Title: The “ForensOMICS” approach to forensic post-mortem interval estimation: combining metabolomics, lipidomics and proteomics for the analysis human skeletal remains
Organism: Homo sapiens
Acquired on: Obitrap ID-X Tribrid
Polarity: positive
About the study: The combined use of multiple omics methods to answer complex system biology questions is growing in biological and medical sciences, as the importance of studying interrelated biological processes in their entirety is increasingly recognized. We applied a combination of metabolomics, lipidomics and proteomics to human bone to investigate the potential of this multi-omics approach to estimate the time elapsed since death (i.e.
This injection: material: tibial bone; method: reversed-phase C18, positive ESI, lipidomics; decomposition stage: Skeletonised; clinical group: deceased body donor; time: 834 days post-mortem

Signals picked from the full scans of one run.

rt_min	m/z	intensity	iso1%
2.36	583.0760	7.4e5	110
2.38	568.4008	9.7e5	91
2.38	519.7117	1.8e5	-
2.39	600.3901	4.9e5	41
2.39	702.4968	4.9e5	-
2.39	517.4159	2.9e5	39
2.40	553.7255	8.6e5	101
2.40	523.3074	2.6e5	-
2.40	572.3587	2.4e5	50
2.40	867.1009	1.8e5	-
2.41	674.4631	6.2e5	45
2.41	750.5152	4.4e5	72
2.41	779.0493	3.5e5	-
2.41	679.4179	3.3e5	52
2.41	662.4737	2.3e5	-
2.41	531.4316	2.3e5	44
2.41	727.4736	2.3e5	49
2.41	507.3913	2.2e5	-
2.42	399.3592	3.7e5	-
2.43	654.4526	5.2e5	37
2.43	657.4608	2.6e5	-
2.44	640.4910	5.1e5	-
2.44	522.3559	4.6e5	-
2.44	378.3126	3.3e5	-
2.44	938.7408	2.5e5	-
2.44	634.9538	2.1e5	46
2.45	524.3748	6.7e5	107
2.45	376.3198	5.0e5	-
2.45	737.4611	5.0e5	57
2.45	623.5108	3.9e5	45
2.45	399.3091	3.4e5	-
2.45	518.3222	2.3e5	-
2.45	421.3408	2.0e5	-
2.45	1059.7059	1.9e5	-
2.46	402.3586	6.4e5	22
2.46	374.3041	5.7e5	-
2.46	545.3671	3.1e5	-
2.46	671.4488	2.4e5	-
2.46	501.3408	1.9e5	-
2.47	517.3717	5.9e5	29
2.47	961.7346	5.5e5	63
2.47	945.7682	4.4e5	56
2.47	620.4884	3.9e5	33
2.47	937.7377	3.7e5	-
2.47	544.3380	1.9e5	-
2.48	473.3456	7.0e5	23
2.48	509.6994	5.6e5	64
2.48	661.4703	4.3e5	-
2.48	385.2272	3.4e5	-
2.48	641.4732	2.8e5	-
2.48	380.2483	2.7e5	-
2.48	795.5435	2.3e5	-
2.48	752.5200	1.8e5	-
2.49	735.0233	7.4e5	-
2.49	443.3356	6.6e5	-
2.49	356.3529	5.3e5	-
2.49	352.3217	5.3e5	21
2.49	360.3631	4.5e5	-
2.49	642.4783	2.8e5	-
2.49	483.4313	2.5e5	-
2.49	758.5432	2.4e5	-
2.49	635.5726	2.3e5	54
2.49	798.5094	2.1e5	-
2.49	693.4768	2.0e5	-
2.49	717.5545	2.0e5	-
2.49	642.4207	1.9e5	-
2.49	943.7529	1.9e5	-
2.49	812.5262	1.8e5	-
2.50	531.3873	9.3e5	42
2.50	487.3613	8.6e5	-
2.50	575.4134	7.9e5	44
2.50	619.4396	6.2e5	64
2.50	636.4838	5.0e5	-
2.50	429.3193	4.8e5	-
2.50	663.4648	4.8e5	-
2.50	561.3977	4.4e5	-
2.50	605.4240	4.2e5	-
2.50	707.4925	4.0e5	59
2.50	619.4908	3.7e5	-
2.50	649.4492	3.1e5	-
2.50	497.4472	3.1e5	42
2.50	393.2107	2.1e5	-
2.50	724.8334	1.8e5	-
2.51	760.5357	5.9e5	62
2.51	600.4101	5.8e5	25
2.51	782.5147	5.5e5	49
2.51	1080.7976	4.4e5	-
2.51	425.3678	3.1e5	-
2.51	804.6044	3.1e5	-
2.51	634.4535	2.9e5	-
2.51	372.3635	2.8e5	-
2.51	481.2934	2.3e5	-
2.51	758.5135	2.2e5	-
2.51	407.3375	2.0e5	-
2.51	524.4166	1.9e5	-
2.51	669.4859	1.8e5	-
2.53	399.3379	7.6e5	33
2.53	742.5106	7.0e5	55
2.53	601.4715	6.0e5	-
2.53	513.4198	5.8e5	-
2.53	1168.8499	4.5e5	65
2.53	747.4660	3.7e5	-
2.53	1037.7754	3.7e5	-
2.53	770.5080	3.7e5	-
2.53	354.3372	3.5e5	-
2.53	503.3581	3.3e5	-
2.53	357.3482	3.2e5	-
2.53	578.4277	3.1e5	-
2.53	1125.8277	3.1e5	-
2.53	656.4361	2.9e5	-
2.53	623.4852	2.7e5	-
2.53	888.6126	2.5e5	-
2.53	453.3989	2.4e5	-
2.53	754.5224	2.3e5	-
2.53	533.4069	2.3e5	-
2.53	685.4624	2.2e5	46
2.53	365.3174	2.2e5	-
2.53	1097.7956	2.2e5	-
2.53	558.4486	1.9e5	-
2.53	480.3461	3.1e5	50
2.53	407.2089	2.8e5	-
2.55	760.5781	3.2e5	54
2.57	709.8237	1.9e5	131
2.58	420.3329	7.5e5	17
2.58	448.3642	5.6e5	32
2.58	504.3684	3.7e5	-
2.58	519.7115	2.1e5	-
2.59	408.3692	5.9e5	-
2.59	650.4994	5.3e5	32
2.59	680.4741	5.0e5	80
2.59	525.4380	4.9e5	-
2.59	363.3112	4.7e5	-
2.59	381.3275	4.6e5	26
2.59	716.5523	4.0e5	-
2.59	695.1480	3.6e5	98
2.59	637.5009	3.3e5	-
2.59	810.5484	3.3e5	52
2.59	359.3426	2.9e5	-
2.59	502.3625	2.6e5	-
2.59	1011.6919	2.3e5	106
2.59	627.4372	1.9e5	-
2.59	642.5156	1.9e5	-
2.60	710.4884	4.6e5	-
2.60	523.4218	2.0e5	-
2.61	665.7973	4.8e5	147
2.61	592.4438	4.7e5	-
2.61	989.6776	3.7e5	95
2.61	478.3647	3.0e5	-
2.61	666.8001	2.0e5	-
2.61	715.4396	1.9e5	-
2.62	651.7907	6.2e5	-
2.62	537.1498	2.7e5	-
2.62	635.4864	1.9e5	-
2.62	638.5037	1.8e5	-
2.63	538.4108	4.4e5	47
2.64	666.4676	4.4e5	-
2.65	923.6386	9.7e5	-
2.65	518.3695	8.3e5	-
2.65	672.5263	6.9e5	-
2.65	967.6645	6.9e5	93
2.65	537.3230	3.3e5	51
2.65	598.4899	3.1e5	-
2.65	652.1246	2.7e5	-
2.65	523.3246	2.5e5	-
2.65	383.3284	2.2e5	-
2.65	561.4994	2.0e5	-
2.65	411.3746	2.0e5	-
2.65	568.4427	1.9e5	-
2.65	508.3764	1.8e5	-
2.66	550.4199	3.4e5	-
2.66	612.7614	2.0e5	-
2.66	594.9472	1.8e5	-
2.67	379.3624	2.5e5	-
2.67	656.4548	2.0e5	-
2.68	1141.8230	9.3e5	39
2.68	577.4330	7.7e5	24
2.68	924.6420	7.0e5	-
2.68	608.0987	4.7e5	-
2.68	409.3587	3.7e5	-
2.68	925.1432	2.7e5	-
2.68	616.9603	2.3e5	-
2.68	455.3981	2.1e5	-
2.68	631.4496	1.9e5	-
2.68	445.3687	1.8e5	-
2.71	622.4906	3.6e5	-
2.71	593.7578	2.1e5	-
2.72	593.0890	9.8e5	-
2.72	378.3590	8.6e5	-
2.72	422.3851	7.7e5	34
2.72	584.4738	7.3e5	38
2.72	628.4999	6.4e5	-
2.72	466.4111	6.1e5	-
2.72	364.3429	5.6e5	-
2.72	469.4127	4.8e5	34
2.72	881.1174	4.2e5	-
2.72	424.3530	4.2e5	-
2.72	536.9056	3.1e5	-
2.72	466.3750	2.9e5	-
2.72	528.4394	2.8e5	-
2.72	551.4178	2.2e5	-
2.72	549.4997	2.1e5	-
2.72	664.5154	2.1e5	-
2.72	806.6372	1.8e5	-
2.72	608.4329	1.8e5	-
2.72	910.1249	1.8e5	-
2.72	474.3950	1.8e5	-
2.75	554.4636	8.7e5	37
2.75	1124.8244	6.8e5	-
2.75	1036.7719	5.7e5	-
2.75	572.4327	4.9e5	-
2.75	531.3882	4.1e5	-
2.75	629.5036	3.5e5	-
2.75	545.4473	3.3e5	32
2.75	791.5939	3.3e5	-
2.75	620.4753	3.2e5	-
2.75	903.1298	2.9e5	-
2.75	1098.7992	2.8e5	-
2.75	433.4526	2.7e5	-
2.75	601.7642	2.5e5	-
2.75	598.0860	2.5e5	-
2.75	509.4069	2.3e5	-
2.75	511.4407	2.3e5	-
2.75	521.4073	2.2e5	-
2.75	745.5861	2.2e5	-
2.75	446.3364	2.0e5	-
2.76	527.4359	9.8e5	-
2.76	837.0904	6.6e5	-
2.76	487.3328	4.1e5	52
2.76	872.1171	2.3e5	-
2.76	564.4067	2.2e5	-
2.76	506.3945	2.2e5	-
2.76	469.3222	2.1e5	-
2.76	673.5292	2.1e5	-
2.76	808.6516	2.0e5	-
2.76	656.5313	1.9e5	-
2.76	804.5675	1.9e5	-
2.76	495.4287	1.8e5	-
2.77	524.3732	5.4e5	-
2.80	533.4069	6.9e5	30
2.80	578.7477	3.7e5	-
2.80	559.4625	2.5e5	-
2.80	352.3218	2.4e5	-
2.80	540.4477	8.7e5	-
2.80	578.4644	7.7e5	32
2.80	758.5050	6.5e5	41
2.80	541.4519	6.4e5	39
2.80	483.4284	5.6e5	34
2.80	354.3374	5.2e5	30
2.80	756.5316	4.9e5	-
2.80	529.4521	3.9e5	-
2.80	1010.7460	3.9e5	-
2.80	399.3955	3.4e5	-
2.80	837.5923	2.9e5	-
2.80	512.3566	2.9e5	-
2.80	436.3644	2.9e5	-
2.80	457.3223	2.8e5	37
2.80	439.4057	2.7e5	-
2.80	612.5044	2.5e5	-
2.80	555.3891	2.3e5	-
2.81	452.3955	7.9e5	-
2.81	358.3686	4.9e5	39
2.81	374.3791	4.2e5	-
2.81	438.3677	3.9e5	-
2.81	480.4267	3.5e5	-
2.81	427.3903	3.3e5	-
2.81	806.0772	2.9e5	-
2.81	849.6009	2.9e5	91
2.81	788.5516	2.7e5	-
2.81	827.5879	2.6e5	145
2.81	402.3740	2.3e5	-
2.85	471.3013	4.0e5	-
2.85	583.4113	3.5e5	-
2.85	483.8792	3.3e5	47
2.85	497.4248	2.5e5	-
2.85	523.4222	2.4e5	-
2.85	460.8483	1.9e5	-
2.86	493.4524	7.0e5	-
2.86	430.3897	5.4e5	35
2.86	353.3168	5.2e5	20
2.86	494.4557	4.0e5	-
2.86	805.5741	3.5e5	64
2.86	783.5615	3.3e5	95
2.86	511.4619	3.0e5	-
2.86	447.3482	3.0e5	-
2.86	543.4673	3.0e5	-
2.86	425.3673	2.9e5	-
2.86	400.3795	2.3e5	-
2.86	512.3800	2.0e5	-
2.86	545.4048	1.9e5	-
2.87	510.4371	6.0e5	-
2.87	423.3589	5.3e5	-
2.87	568.4794	3.4e5	-
2.87	525.4780	2.3e5	-
2.87	369.3849	2.0e5	-
2.89	507.4676	5.9e5	41
2.89	534.7217	3.6e5	-
2.89	453.4210	2.4e5	-
2.89	704.5433	2.1e5	-
2.90	496.4715	2.6e5	-
2.91	761.5476	4.9e5	83
2.91	495.4678	4.8e5	-
2.91	464.3852	4.7e5	-
2.91	509.4433	2.0e5	-
2.92	433.4523	8.3e5	-
2.92	504.3679	4.2e5	81
2.93	595.4248	2.1e5	-
2.94	509.6990	2.4e5	-
2.95	860.6660	5.9e5	-
2.95	502.4262	5.5e5	38
2.95	744.5257	4.8e5	35
2.95	497.4437	4.4e5	16
2.95	427.3689	3.7e5	25
2.95	432.3881	3.7e5	-
2.95	739.5368	3.5e5	112
2.95	434.4554	3.1e5	-
2.95	505.0367	2.7e5	-
2.95	727.9971	2.5e5	-
2.95	457.3685	2.2e5	-
2.95	688.4859	2.1e5	-
2.96	385.3798	7.2e5	30
2.96	608.5113	5.1e5	47
2.96	606.4956	3.8e5	28
2.96	561.4375	3.4e5	43
2.96	618.4837	3.3e5	-
2.96	459.4682	3.0e5	-
2.97	563.4531	7.7e5	35
2.98	371.1022	7.3e5	32
2.98	509.4835	2.6e5	40
2.98	423.3017	2.3e5	-
3.00	729.4979	4.7e5	-
3.01	705.5141	4.0e5	-
3.01	519.4888	3.9e5	-
3.01	387.3745	2.6e5	-
3.01	405.4213	1.9e5	-
3.03	695.5107	7.3e5	83
3.03	717.5224	6.4e5	55
3.03	724.5124	2.8e5	-
3.03	683.9724	2.4e5	-
3.03	409.3585	2.4e5	-
3.03	730.4999	2.2e5	-
3.03	598.4888	1.8e5	-
3.04	473.4836	5.7e5	-
3.05	411.3744	9.5e5	30
3.05	500.4319	2.6e5	-
3.05	735.0236	2.4e5	-
3.05	909.6221	2.3e5	-
3.06	365.3173	7.1e5	-
3.06	673.4967	6.1e5	63
3.06	651.4848	3.8e5	77
3.06	836.6822	2.6e5	-
3.06	626.5210	2.0e5	-
3.07	419.4370	3.5e5	-
3.07	923.6381	3.0e5	-
3.07	512.4621	2.4e5	-
3.07	946.1536	2.0e5	-
3.10	545.5046	9.6e5	29
3.10	645.4982	8.9e5	20
3.10	466.4011	8.6e5	29
3.10	557.4453	7.7e5	-
3.10	513.4198	7.6e5	-
3.10	510.4373	7.2e5	-
3.10	511.4588	7.2e5	-
3.10	901.6254	6.9e5	31
3.10	858.6024	6.0e5	-
3.10	575.4134	6.0e5	-
3.10	487.3615	5.9e5	-
3.10	461.4839	5.8e5	-
3.10	524.4526	5.8e5	-
3.10	388.2550	5.4e5	-
3.10	443.3358	5.3e5	-
3.10	702.5006	5.1e5	-
3.10	844.0852	5.1e5	-
3.10	964.7156	5.1e5	-
3.10	429.3194	5.0e5	-
3.10	619.4398	4.9e5	-
3.10	389.3152	4.8e5	-
3.10	772.6146	4.7e5	71
3.10	399.3090	4.7e5	-
3.10	532.3873	4.6e5	-
3.10	488.3833	4.5e5	-
3.10	473.3457	4.3e5	-
3.10	1052.7670	4.2e5	-
3.10	561.3979	4.2e5	-
3.10	408.3094	4.1e5	-
3.10	663.4641	4.0e5	-
3.10	605.4243	3.9e5	-
3.10	620.4389	3.9e5	-
3.10	661.9599	3.9e5	-
3.10	733.5509	3.8e5	-
3.10	800.5610	3.8e5	-
3.10	353.3896	3.8e5	-
3.10	728.5884	3.7e5	52
3.10	674.5016	3.7e5	-
3.10	835.6206	3.7e5	-
3.10	582.4947	3.6e5	42
3.10	622.5270	3.4e5	-
3.10	1184.8459	3.2e5	-
3.10	639.9467	3.2e5	-
3.10	508.4117	3.2e5	-
3.10	865.5955	3.2e5	133
